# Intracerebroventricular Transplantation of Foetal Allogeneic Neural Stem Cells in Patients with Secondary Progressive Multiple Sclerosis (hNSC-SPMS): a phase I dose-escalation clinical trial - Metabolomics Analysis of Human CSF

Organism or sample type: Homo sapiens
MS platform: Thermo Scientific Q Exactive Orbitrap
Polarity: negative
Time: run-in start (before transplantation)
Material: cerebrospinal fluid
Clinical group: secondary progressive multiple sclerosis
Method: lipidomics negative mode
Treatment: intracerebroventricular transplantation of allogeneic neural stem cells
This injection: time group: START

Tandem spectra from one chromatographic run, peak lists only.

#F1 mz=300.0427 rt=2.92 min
<pre>
50.9775:0.16
115.8459:0.17
149.0080:0.31
150.0087:0.52
151.0054:0.37
209.9760:0.37
267.9836:0.45
283.9933:1.00
</pre>

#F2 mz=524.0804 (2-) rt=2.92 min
<pre>
59.0124:0.40
61.9869:0.27
86.5441:0.07
89.0414:0.83
90.0406:0.15
91.0383:0.16
150.8458:0.07
269.3832:0.08
284.9937:0.13
285.9934:0.10
287.2677:0.07
301.0231:0.07
340.9841:0.07
341.9829:0.36
342.9819:0.45
343.9813:0.64
372.0659:0.08
373.0660:0.23
374.0651:0.43
400.9658:0.10
401.9699:0.12
403.7381:0.08
418.0002:0.30
432.0359:0.11
434.0316:0.45
448.0843:0.12
464.1125:0.08
524.0798:1.00
</pre>

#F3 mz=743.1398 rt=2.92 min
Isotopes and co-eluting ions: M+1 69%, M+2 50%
<pre>
54.0769:0.05
61.0247:0.06
73.9014:0.07
89.0414:0.73
127.1319:0.07
287.2864:0.07
308.9893:0.07
340.9815:0.12
342.2694:0.07
352.1055:0.07
491.0001:1.00
563.0385:0.16
565.0200:0.10
653.0936:0.34
</pre>

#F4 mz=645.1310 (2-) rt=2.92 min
<pre>
56.6405:0.78
58.4359:0.69
59.8802:0.78
63.6488:0.73
69.8405:0.68
74.5329:0.73
74.7648:0.88
82.8531:0.95
89.4772:0.88
97.0700:0.99
172.7644:0.83
248.1347:0.83
298.7225:0.91
547.0186:1.00
</pre>

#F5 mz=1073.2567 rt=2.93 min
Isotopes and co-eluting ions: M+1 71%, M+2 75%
<pre>
89.0417:0.11
340.9831:0.25
431.0305:0.16
521.0815:1.00
545.5005:0.11
550.0795:0.09
</pre>

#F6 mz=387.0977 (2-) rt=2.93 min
<pre>
51.5628:0.01
59.9658:0.01
60.3683:0.01
74.9892:0.09
77.8737:0.01
91.0207:0.05
93.0000:0.11
108.7620:0.01
113.3331:0.01
134.4148:0.01
136.8459:0.01
146.4654:0.01
149.0085:0.91
158.5217:0.01
165.0399:1.00
197.7762:0.01
280.7060:0.01
344.1095:0.01
356.2432:0.01
380.0295:0.01
</pre>

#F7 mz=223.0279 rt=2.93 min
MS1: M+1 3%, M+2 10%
<pre>
74.9893:0.05
92.9998:0.02
149.0084:0.04
206.9962:0.03
223.0280:1.00
</pre>

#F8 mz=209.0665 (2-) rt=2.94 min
<pre>
53.5543:0.01
56.9838:0.01
64.0747:0.02
67.0348:0.01
74.9895:0.02
79.3229:0.01
91.0611:0.02
92.9999:0.03
123.2794:0.02
140.5654:0.02
148.0051:0.02
149.0085:1.00
167.0195:0.05
187.8503:0.02
</pre>

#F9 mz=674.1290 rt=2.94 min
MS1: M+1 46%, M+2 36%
<pre>
54.9968:0.04
61.9869:1.00
72.0426:0.05
80.9170:0.04
324.2747:0.05
492.0011:0.16
493.0013:0.21
493.9983:0.43
577.9068:0.05
632.2310:0.05
640.1176:0.04
650.8376:0.05
</pre>

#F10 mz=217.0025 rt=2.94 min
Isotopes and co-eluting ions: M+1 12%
<pre>
59.0124:1.00
113.9004:0.07
174.9918:0.49
196.0079:0.07
217.0024:0.20
</pre>

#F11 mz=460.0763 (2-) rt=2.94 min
<pre>
61.3674:0.03
62.0207:0.03
62.1178:0.02
71.2082:0.03
71.8216:0.03
75.6101:0.03
81.6518:0.03
89.0414:0.84
125.9347:0.03
131.8586:0.03
137.7979:0.03
254.0508:0.04
264.9852:0.06
281.0155:0.36
282.9958:0.09
339.0035:0.16
343.5340:0.03
355.0351:0.07
371.0664:1.00
445.0843:0.05
462.4809:0.03
</pre>

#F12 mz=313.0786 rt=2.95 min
<pre>
59.9658:0.02
74.9893:0.15
91.0207:1.00
92.9999:0.12
297.0475:0.03
</pre>

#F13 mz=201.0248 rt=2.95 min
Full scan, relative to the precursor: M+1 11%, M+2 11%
<pre>
59.0124:1.00
157.0346:0.04
159.0135:0.07
188.8897:0.01
201.0251:0.10
</pre>

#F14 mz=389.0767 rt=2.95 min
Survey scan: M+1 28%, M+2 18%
<pre>
59.0124:0.08
74.0875:0.01
74.9893:0.01
89.0416:0.01
93.0000:0.02
149.0083:0.10
150.0085:0.02
151.0056:0.04
165.0396:0.11
166.0403:0.02
167.0366:0.06
197.1787:0.01
208.9757:0.36
266.9636:0.09
268.9425:0.02
281.0181:0.02
282.9953:0.65
299.0265:1.00
301.0050:0.08
317.0391:0.02
357.0152:0.02
373.0451:0.06
</pre>

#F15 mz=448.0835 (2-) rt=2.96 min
<pre>
52.6232:0.13
54.6090:0.13
56.0574:0.12
56.5095:0.12
64.3510:0.12
73.2580:0.15
80.3414:0.16
89.0414:1.00
90.0406:0.21
90.8365:0.13
108.5892:0.16
124.8298:0.13
129.1868:0.15
152.6742:0.18
183.6751:0.15
285.9925:0.18
358.0322:0.31
448.0847:0.54
465.9463:0.18
</pre>

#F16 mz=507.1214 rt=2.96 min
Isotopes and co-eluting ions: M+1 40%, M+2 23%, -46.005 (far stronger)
<pre>
79.9945:0.03
89.0415:0.53
138.0207:0.03
223.0283:0.04
281.0158:0.18
282.9978:0.04
299.0272:0.08
339.0040:0.15
355.0330:0.06
371.0660:1.00
445.0846:0.10
461.1173:0.13
</pre>

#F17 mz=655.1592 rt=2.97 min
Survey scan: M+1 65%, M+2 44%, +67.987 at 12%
<pre>
91.0206:1.00
148.8211:0.23
165.0400:0.49
202.7681:0.25
223.0280:0.45
306.7555:0.22
416.9796:0.24
492.9929:0.23
</pre>

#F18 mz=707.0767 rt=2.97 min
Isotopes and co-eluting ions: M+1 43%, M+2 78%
<pre>
52.9996:0.07
489.4865:0.11
490.9998:1.00
574.5692:0.13
615.3177:0.12
</pre>

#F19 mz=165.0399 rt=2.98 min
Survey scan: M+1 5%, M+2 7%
<pre>
74.9893:0.07
91.0207:0.04
92.9999:0.05
149.0085:1.00
150.0079:0.02
165.0399:0.15
</pre>

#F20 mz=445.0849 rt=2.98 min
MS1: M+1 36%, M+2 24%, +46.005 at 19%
<pre>
89.0414:1.00
134.1005:0.01
163.0602:0.04
223.0279:0.02
264.9843:0.03
266.9636:0.02
282.9951:0.11
339.0051:0.08
355.0347:0.39
357.0157:0.07
375.0222:0.01
445.0851:0.40
</pre>

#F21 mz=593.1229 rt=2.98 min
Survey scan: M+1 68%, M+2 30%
<pre>
89.0412:1.00
173.1681:0.16
340.9851:0.16
402.1934:0.15
487.0382:0.15
593.1226:0.53
</pre>

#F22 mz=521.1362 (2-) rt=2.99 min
<pre>
59.0123:0.03
63.4609:0.01
89.0413:0.43
120.3385:0.01
122.1473:0.02
149.0087:0.04
157.9650:0.02
163.0602:0.01
266.9648:0.05
268.9434:0.04
272.2017:0.02
282.9950:0.17
299.0236:0.02
337.3245:0.02
340.9827:1.00
342.9626:0.09
357.0152:0.02
358.9917:0.02
371.0659:0.09
375.2508:0.02
398.9701:0.15
415.0012:0.25
416.9789:0.03
431.0330:0.49
433.0146:0.03
449.0430:0.05
461.1171:0.02
505.0562:0.08
</pre>

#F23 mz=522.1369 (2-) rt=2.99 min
<pre>
59.0123:0.07
89.0414:0.58
90.0408:0.06
149.0088:0.03
223.0285:0.02
224.0528:0.02
266.9639:0.03
267.9637:0.04
268.9413:0.03
282.0121:0.03
282.9951:0.15
283.9965:0.14
340.9827:0.53
341.9831:1.00
342.9604:0.04
343.9627:0.10
358.0115:0.03
371.0659:0.03
372.0657:0.11
398.9687:0.07
399.9702:0.19
415.0021:0.09
416.0020:0.28
417.9811:0.02
431.0325:0.15
432.0334:0.60
450.0445:0.07
506.0486:0.11
</pre>

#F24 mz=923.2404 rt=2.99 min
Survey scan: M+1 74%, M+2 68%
<pre>
89.0415:0.34
216.8175:0.18
293.8287:0.17
307.3781:0.19
333.0662:0.19
371.0658:1.00
461.1166:0.36
461.2566:0.20
679.7325:0.22
733.8113:0.18
776.8453:0.18
845.2743:0.23
</pre>

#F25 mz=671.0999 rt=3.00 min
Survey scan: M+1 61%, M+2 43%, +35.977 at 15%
<pre>
89.0414:0.03
490.9998:1.00
</pre>

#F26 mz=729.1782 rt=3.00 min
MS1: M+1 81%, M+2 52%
<pre>
56.9512:0.11
57.9908:0.10
91.0208:0.46
149.0082:0.25
160.8530:0.14
165.0400:1.00
165.1917:0.13
223.0275:0.33
236.8531:0.13
246.1565:0.13
</pre>

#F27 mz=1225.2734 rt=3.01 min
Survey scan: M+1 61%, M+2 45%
<pre>
89.0414:0.13
264.0324:0.07
326.3723:0.07
340.9838:0.32
341.9835:0.10
342.9805:0.09
431.0315:0.30
432.0361:0.10
433.0263:0.11
521.0830:1.00
522.0825:0.72
523.0818:0.57
675.2351:0.09
</pre>

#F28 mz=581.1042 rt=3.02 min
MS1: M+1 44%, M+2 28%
<pre>
59.0124:0.06
85.0037:0.03
89.0414:0.42
131.0010:0.03
149.0084:0.03
282.9956:0.17
340.9828:0.87
342.9616:0.11
398.9702:0.14
415.0013:0.21
431.0332:0.37
445.0895:0.05
449.0437:0.07
491.0003:0.29
491.0771:0.04
505.0526:0.04
521.0826:1.00
</pre>

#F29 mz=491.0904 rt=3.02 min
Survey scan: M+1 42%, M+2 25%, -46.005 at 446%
<pre>
89.0416:0.08
138.9367:0.06
140.1383:0.06
178.1073:0.06
197.9833:0.07
268.9430:0.61
310.9879:0.08
314.6964:0.07
340.9835:0.11
342.9625:0.63
358.9932:0.61
360.9746:0.10
377.0049:0.27
401.0406:0.20
433.0122:0.10
449.0436:1.00
491.0908:0.44
</pre>

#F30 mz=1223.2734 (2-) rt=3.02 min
<pre>
89.0414:0.07
141.7727:0.02
153.0753:0.02
157.3113:0.03
161.7620:0.03
167.0299:0.02
186.4535:0.02
232.0306:0.03
264.6227:0.03
340.9832:0.25
342.9622:0.03
358.5372:0.02
398.9717:0.04
415.0025:0.05
431.0328:0.20
521.0834:1.00
</pre>
